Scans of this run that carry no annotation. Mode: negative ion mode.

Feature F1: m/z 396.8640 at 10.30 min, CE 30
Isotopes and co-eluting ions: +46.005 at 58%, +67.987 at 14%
# high, above 20% of base peak
396.868	318.896

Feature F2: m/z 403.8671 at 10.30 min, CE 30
# high, above 20% of base peak
385.937	318.884

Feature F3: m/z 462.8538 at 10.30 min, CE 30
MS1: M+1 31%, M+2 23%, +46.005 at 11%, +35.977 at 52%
# high, above 20% of base peak
444.847	426.837
# mid, 5-20%
61.991

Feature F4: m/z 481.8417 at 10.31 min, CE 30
# high, above 20% of base peak
481.840	445.851	397.870	396.866	362.894	361.902	265.145
# mid, 5-20%
445.923	445.887	445.828	438.165	401.833	362.928	318.887

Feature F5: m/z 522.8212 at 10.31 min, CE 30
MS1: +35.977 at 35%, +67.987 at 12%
# high, above 20% of base peak
486.879	486.808	468.830
# mid, 5-20%
442.808	419.855	419.837	318.877
# low, below 5%
59.016

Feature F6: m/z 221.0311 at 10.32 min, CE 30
# high, above 20% of base peak
178.985	61.991	59.012

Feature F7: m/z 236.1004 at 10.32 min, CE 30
# high, above 20% of base peak
61.989

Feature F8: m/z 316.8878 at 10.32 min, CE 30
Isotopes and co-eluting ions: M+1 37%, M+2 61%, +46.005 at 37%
# high, above 20% of base peak
280.909	258.922	256.961	194.907	176.904	146.966	116.937	116.928	116.920
# mid, 5-20%
142.921	61.990

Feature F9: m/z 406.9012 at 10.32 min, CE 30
# high, above 20% of base peak
388.874	311.166	59.015
# mid, 5-20%
43.000

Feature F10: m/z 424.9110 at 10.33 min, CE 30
# high, above 20% of base peak
388.901

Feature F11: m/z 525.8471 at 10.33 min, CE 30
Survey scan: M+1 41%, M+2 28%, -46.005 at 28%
# high, above 20% of base peak
489.916	422.880	422.866	422.846
# mid, 5-20%
422.903	61.987
# low, below 5%
43.001

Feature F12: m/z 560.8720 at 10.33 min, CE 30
# high, above 20% of base peak
524.799	471.979	471.966	466.851	337.911	265.146
# mid, 5-20%
471.944	337.940	248.999	248.983	248.969
# low, below 5%
524.838

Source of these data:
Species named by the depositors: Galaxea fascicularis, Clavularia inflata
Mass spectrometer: ABI Sciex 6600 TripleTOF
Treatment: heat stress (33 °C)
Material: whole coral holobiont
Method: HILIC, negative mode
Time: 72 h
This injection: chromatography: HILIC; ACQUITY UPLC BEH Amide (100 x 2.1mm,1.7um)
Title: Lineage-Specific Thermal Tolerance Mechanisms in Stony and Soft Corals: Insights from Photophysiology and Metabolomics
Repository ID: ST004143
